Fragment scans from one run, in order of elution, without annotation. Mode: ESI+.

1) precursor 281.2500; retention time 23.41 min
M/Z	norm. int.
151.1210	100
169.1060	72
207.2422	97
211.2637	76
221.2742	51
225.2633	78

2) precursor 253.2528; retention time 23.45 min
M/Z	norm. int.
95.1217	55
113.1534	11
123.8634	5
127.1657	8
137.1758	32
140.1680	30
142.9091	6
178.1280	40
179.1885	39
182.1175	15
183.1901	46
195.1313	75
211.1919	43
236.2976	100

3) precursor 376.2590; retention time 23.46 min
M/Z	norm. int.
151.1294	8
219.2201	7
291.2688	6
293.2310	26
302.2500	15
316.3446	4
320.2537	13
330.2088	9
331.3611	6
341.3873	7
344.3406	5
357.4389	15
358.3987	100
359.3160	17

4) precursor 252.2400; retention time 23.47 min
M/Z	norm. int.
107.1461	5
124.0224	11
127.1370	13
134.9897	3
156.0806	6
163.8769	4
167.1896	22
169.2050	3
194.2499	7
196.2484	25
217.2427	9
224.2203	3
234.1649	100
245.2322	5

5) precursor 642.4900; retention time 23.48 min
M/Z	norm. int.
445.4457	13
488.5344	18
489.5111	100
526.6801	12
530.5120	45
555.6129	10
556.6065	28
557.6088	78
569.5967	96
586.5432	18
612.6177	58
614.4883	20
624.5977	30
627.6189	25

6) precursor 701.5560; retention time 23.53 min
M/Z	norm. int.
545.4823	9
588.6266	23
589.7378	26
615.7389	9
625.6885	9
628.8817	9
640.6225	18
641.8126	38
642.7814	9
643.7260	100
656.7252	11
665.6453	28
683.6559	44
684.6767	28

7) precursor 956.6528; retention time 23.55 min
M/Z	norm. int.
310.0584	5
353.4113	2
441.4436	2
569.5588	2
613.5817	2
631.5579	2
851.8395	2
895.8684	3
939.2980	11
939.9135	100

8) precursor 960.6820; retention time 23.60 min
M/Z	norm. int.
309.3708	61
310.2275	4
335.4016	4
353.4169	8
397.4288	2
441.4112	7
485.4216	4
529.4461	2
635.5938	4
855.8510	2
899.8141	3
942.3590	3
943.1250	12
943.9203	100

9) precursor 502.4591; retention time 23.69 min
M/Z	norm. int.
364.1562	43
391.1995	100
441.4452	14
442.5008	5
444.5135	4
445.4934	6
446.4974	4
457.4570	20
458.3918	4
459.5084	18
467.5542	4
485.5159	23

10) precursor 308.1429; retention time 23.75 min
M/Z	norm. int.
152.1817	37
179.0620	43
206.1533	48
224.2333	75
233.2632	50
234.2339	28
235.2919	51
238.2937	27
250.3112	89
299.8248	100

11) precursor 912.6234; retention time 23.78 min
M/Z	norm. int.
310.0844	6
851.8453	2
895.2900	15
895.8973	100
896.6755	5

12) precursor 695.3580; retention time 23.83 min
M/Z	norm. int.
510.6682	26
594.7203	25
597.7889	22
619.6862	28
621.6730	45
635.6982	32
637.6265	24
639.6381	53
649.7059	23
676.7566	40
677.7353	100
678.7452	40
686.6558	30
687.4543	34

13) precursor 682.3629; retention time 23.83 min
M/Z	norm. int.
393.0860	4
525.1801	16
581.2422	100
637.3046	55

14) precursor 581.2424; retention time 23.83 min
M/Z	norm. int.
147.1170	8
189.1638	3
239.0471	9
295.1096	4
337.0240	37
338.0274	3
393.0863	54
394.0900	6
469.1179	22
470.1216	4
525.1807	90
526.1844	18
581.2427	100

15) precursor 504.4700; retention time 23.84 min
M/Z	norm. int.
140.1433	30
141.1466	16
142.1498	1
251.1980	3
252.2013	2
277.2129	1
363.3232	5
364.3259	14
365.3292	5
389.3384	1
390.3361	14
391.3369	34
392.3399	9
504.4651	100

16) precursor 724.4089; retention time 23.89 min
M/Z	norm. int.
568.6936	10
621.4279	13
623.0314	13
637.4786	100
638.5297	13
647.8405	18
661.9344	12
665.7040	13
675.6696	32
690.8562	16
705.6284	9
706.7480	58
707.7965	14
715.4066	12

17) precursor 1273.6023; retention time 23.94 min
M/Z	norm. int.
525.3886	18
581.4287	36
582.1150	3
637.5461	100

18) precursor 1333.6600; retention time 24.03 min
M/Z	norm. int.
324.0282	22
519.2277	31
697.6879	100
815.6454	84
1070.0697	23
1244.0431	24
1269.7136	33

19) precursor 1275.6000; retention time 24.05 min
M/Z	norm. int.
469.3540	4
470.3456	3
525.4214	11
526.5337	10
527.4208	7
581.4001	22
582.4521	39
583.5044	15
637.5042	62
638.5522	100
639.5156	61
640.4957	4

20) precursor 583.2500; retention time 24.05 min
M/Z	norm. int.
147.1168	10
239.0468	9
337.0236	42
338.0271	32
339.0283	7
393.0860	40
394.0895	48
395.0916	10
469.1164	9
470.1211	24
525.1802	15
526.1837	100
527.1862	28
583.2490	35

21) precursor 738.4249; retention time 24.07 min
M/Z	norm. int.
307.3303	8
434.2477	10
553.6901	8
581.5813	7
623.2242	10
637.5099	100
638.5073	30
639.5880	93
641.0201	8
689.6980	8
693.6410	15
706.6377	9
720.7695	48
721.6808	19

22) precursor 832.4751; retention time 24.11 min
M/Z	norm. int.
195.1211	77
197.0042	18
281.2516	32
355.2529	31
591.6031	26
617.2299	22
638.5933	22
715.0128	18
719.7787	50
720.9675	29
790.0925	35
791.8466	26
805.8798	18
814.9032	100

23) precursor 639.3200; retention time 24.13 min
M/Z	norm. int.
337.0242	3
338.0276	3
339.0283	2
393.0864	4
394.0898	7
395.0920	7
471.1244	3
525.1746	3
526.1842	15
527.1866	30
582.2470	24
583.2496	100
639.3125	17

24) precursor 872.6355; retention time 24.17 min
M/Z	norm. int.
310.0774	5
353.3925	6
441.4680	6
485.4864	2
547.5193	2
687.8779	2
855.8148	100
856.5890	4

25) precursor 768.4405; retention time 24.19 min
M/Z	norm. int.
595.7536	14
612.1410	13
627.7537	16
637.6061	31
655.7133	17
693.9529	20
705.7748	14
708.8958	12
710.7197	12
732.8103	13
750.0271	17
750.7939	100
751.7516	46
759.7781	14

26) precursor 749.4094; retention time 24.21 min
M/Z	norm. int.
475.6759	18
564.6516	18
591.7733	18
593.7542	24
594.7227	45
635.6049	29
636.6690	100
637.7498	99
651.7365	21
691.8883	23
702.8306	25
719.8632	28
730.9595	24
731.8127	71

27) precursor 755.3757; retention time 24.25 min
M/Z	norm. int.
395.4370	8
507.5583	16
637.6286	11
642.7864	14
643.7595	8
654.5007	10
659.9369	4
699.5105	6
720.7317	7
733.9910	5
736.8073	7
737.7040	38
738.7694	100
755.3667	36

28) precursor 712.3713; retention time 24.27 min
M/Z	norm. int.
285.3328	2
600.5550	2
637.5616	17
638.6256	15
639.6124	6
651.8829	2
654.5797	3
656.6448	3
676.5867	2
677.7020	3
693.8478	11
694.7163	100
695.6982	56
696.6226	3

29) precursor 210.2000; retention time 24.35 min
M/Z	norm. int.
138.1058	100
153.1737	19

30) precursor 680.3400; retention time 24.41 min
M/Z	norm. int.
184.2047	8
495.7643	12
564.5600	100
565.6763	66
567.6573	19
619.7621	8
620.7000	12
621.7045	15
622.6641	18
635.6478	9
637.4489	41
661.7128	18
662.6938	88
663.7009	17

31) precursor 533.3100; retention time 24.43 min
M/Z	norm. int.
265.2576	3
377.4315	10
378.3972	9
379.3995	4
391.4328	4
392.4505	7
419.4075	21
420.4716	100
421.4600	29
473.4427	3
475.5093	5
514.5502	6
515.5575	21
517.6122	5

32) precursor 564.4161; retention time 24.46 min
M/Z	norm. int.
424.4982	2
480.5461	100
481.2975	8
508.5729	46
546.6137	4

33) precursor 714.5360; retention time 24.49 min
M/Z	norm. int.
415.4356	5
669.5397	79
670.2441	5
696.8824	8
697.7068	100
698.3328	4

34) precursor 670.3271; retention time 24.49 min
M/Z	norm. int.
181.0260	22
245.0936	8
283.1085	11
283.2630	23
284.1122	6
313.1197	28
314.1227	16
369.1822	88
370.1855	70
557.2062	30
558.2088	48
613.2682	39
614.2722	100
670.3339	57

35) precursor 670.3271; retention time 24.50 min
M/Z	norm. int.
283.3458	7
369.2762	10
370.2921	4
557.3757	7
558.3504	6
597.3923	6
610.4719	2
611.6613	2
612.8217	4
613.4579	95
614.4354	100
615.0773	4
652.7938	6
653.6233	26

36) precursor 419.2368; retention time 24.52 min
M/Z	norm. int.
117.1012	34
181.1427	3
193.1774	19
219.1896	7
221.1894	45
221.8470	5
297.2501	100
297.9397	8
323.2561	3
363.2623	6
401.3610	10

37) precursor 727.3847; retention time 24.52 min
M/Z	norm. int.
116.1068	13
118.1225	17
184.0732	12
283.1486	7
294.2791	6
295.2632	29
313.1156	7
369.1824	51
370.1859	17
464.7844	5
557.2051	11
561.8263	5
613.2684	61
669.3301	100

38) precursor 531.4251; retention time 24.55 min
M/Z	norm. int.
419.5068	100
513.6080	7
516.5802	4

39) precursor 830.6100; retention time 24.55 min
M/Z	norm. int.
90.0631	4
95.0855	3
133.0857	13
134.0892	3
283.2637	3
309.2787	92
310.2820	100
311.2850	48

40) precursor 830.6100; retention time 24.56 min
M/Z	norm. int.
311.3887	12
813.0415	12
813.8412	100

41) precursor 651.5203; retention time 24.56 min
M/Z	norm. int.
184.0732	25
185.0769	3
253.0623	3
449.1491	3
480.3587	16
508.3536	6
564.4153	100

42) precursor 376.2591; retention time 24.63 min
M/Z	norm. int.
95.0888	9
97.1047	8
113.0884	39
131.0745	100
151.1396	10
253.1691	8
275.3093	10
293.3358	25
319.2830	11
320.2906	32
331.3618	71
340.3561	7
358.3920	81
359.3124	18

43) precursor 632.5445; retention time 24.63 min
M/Z	norm. int.
254.1723	8
366.2974	2
408.2951	100
478.4229	4
520.4203	62
632.5463	77

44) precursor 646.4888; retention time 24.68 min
M/Z	norm. int.
422.4921	11
492.5821	6
533.7644	4
534.5884	100
535.6051	3
541.6478	8
574.6491	2
599.7014	19
631.7009	16

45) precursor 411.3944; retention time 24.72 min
M/Z	norm. int.
123.1339	2
171.2169	2
221.2168	3
243.2977	2
299.3382	3
337.3643	5
353.4233	6
355.3030	36
364.4402	3
368.4234	2
383.4454	6
393.4518	100
394.4563	13
395.3807	2

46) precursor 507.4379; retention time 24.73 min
M/Z	norm. int.
283.3110	100
284.0740	11
397.0000	2
447.4976	24
448.4796	17
449.4713	3
451.4972	2
489.5943	13

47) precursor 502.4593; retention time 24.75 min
M/Z	norm. int.
251.2953	27
349.4041	16
391.4259	69
401.4901	7
416.7661	9
432.1521	8
442.5218	17
457.3895	36
459.4494	9
483.6862	12
484.5749	71
485.4906	100
486.4089	10
494.0941	8

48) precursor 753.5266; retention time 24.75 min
M/Z	norm. int.
277.1911	18
348.2074	16
366.2180	45
376.2598	31
449.2914	17
450.2754	100
467.3021	50
551.3591	36
568.3860	9
651.4595	11
652.4432	15
669.4699	18
735.5172	10
753.5275	53

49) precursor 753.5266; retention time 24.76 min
M/Z	norm. int.
366.3549	15
376.3879	9
426.4533	5
449.5414	10
450.4670	98
467.5000	16
550.6213	9
551.5562	49
568.5713	14
634.7793	4
651.7056	28
652.6671	49
669.7424	4
735.7402	100

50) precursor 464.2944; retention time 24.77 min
M/Z	norm. int.
151.1759	5
207.1965	3
240.2496	8
267.3314	3
321.3834	2
322.4005	3
337.2849	3
351.4156	12
352.4103	19
407.4283	13
408.4340	10
419.3969	46
446.5038	100
447.3699	22

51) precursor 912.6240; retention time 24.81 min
M/Z	norm. int.
227.2787	100
309.3525	19
310.3803	4
359.3524	3
431.4005	4
475.4674	3
487.4070	5
531.5854	3
669.5970	2
799.8503	2
800.8689	2
894.4208	4
895.7808	66

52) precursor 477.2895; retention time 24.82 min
M/Z	norm. int.
102.1278	8
105.0335	6
105.0699	4
109.1012	4
123.1169	3
140.1070	6
149.0594	3
211.1665	19
323.2918	41
357.1835	3
364.2814	5
365.2912	100
405.3691	6
459.3828	3

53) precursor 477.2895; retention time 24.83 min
M/Z	norm. int.
211.2315	9
324.3970	4
357.3441	28
366.2440	10
373.3192	23
403.4664	7
420.5013	12
421.4391	22
430.7210	3
433.6992	5
445.4993	5
459.5496	100
460.4620	18
462.6814	7

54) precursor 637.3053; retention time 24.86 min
M/Z	norm. int.
337.0236	5
338.0272	2
393.0861	11
394.0893	9
470.1213	3
525.1801	10
526.1836	33
581.2413	14
582.2465	100

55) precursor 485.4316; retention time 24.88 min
M/Z	norm. int.
345.1699	5
363.3685	28
411.4343	5
422.5168	24
425.4855	16
427.4627	16
428.4615	12
429.3753	33
440.4927	22
449.6670	8
453.5491	17
457.4711	5
467.5213	100
468.4774	30

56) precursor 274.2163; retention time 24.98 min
M/Z	norm. int.
132.9195	2
150.0384	5
156.0800	5
199.1328	5
217.9915	48
218.9516	9
229.1517	6
234.0433	3
239.0320	2
255.8060	14
257.2814	100
257.9907	7

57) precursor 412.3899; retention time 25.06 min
M/Z	norm. int.
167.1843	14
193.1360	25
193.8207	7
231.2086	21
255.2651	9
257.2812	22
335.2925	97
355.3647	7
357.3480	49
367.3561	39
377.3782	10
385.3091	11
395.4449	100
396.4506	27

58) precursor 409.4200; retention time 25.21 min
M/Z	norm. int.
135.1194	15
149.1228	48
191.2245	21
201.0733	34
205.2605	22
237.2952	23
287.3180	100
353.4337	84
374.4096	16
393.2006	18

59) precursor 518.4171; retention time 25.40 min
M/Z	norm. int.
138.1064	6
149.1143	13
209.2242	5
321.3872	30
375.3336	4
406.4583	100
444.5232	28
458.5304	13
459.4757	3
462.5117	3
473.5239	4
499.6900	3
500.5858	16
501.4883	11

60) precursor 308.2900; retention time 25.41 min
M/Z	norm. int.
133.1245	14
147.1566	48
150.1771	25
163.1573	26
180.2246	66
182.1807	46
203.2413	15
206.1658	100
209.2448	15
220.2743	96
221.1826	14
231.2131	19
252.2988	40

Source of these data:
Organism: Homo sapiens
Acquired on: LTQ Orbitrap Velos
Preparation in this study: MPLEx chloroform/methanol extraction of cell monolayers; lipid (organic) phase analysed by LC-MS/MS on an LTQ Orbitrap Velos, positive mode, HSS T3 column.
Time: 48 h
Treatment: mock infection
Method: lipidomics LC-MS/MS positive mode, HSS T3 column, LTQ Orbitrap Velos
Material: primary human airway epithelial cells
Project: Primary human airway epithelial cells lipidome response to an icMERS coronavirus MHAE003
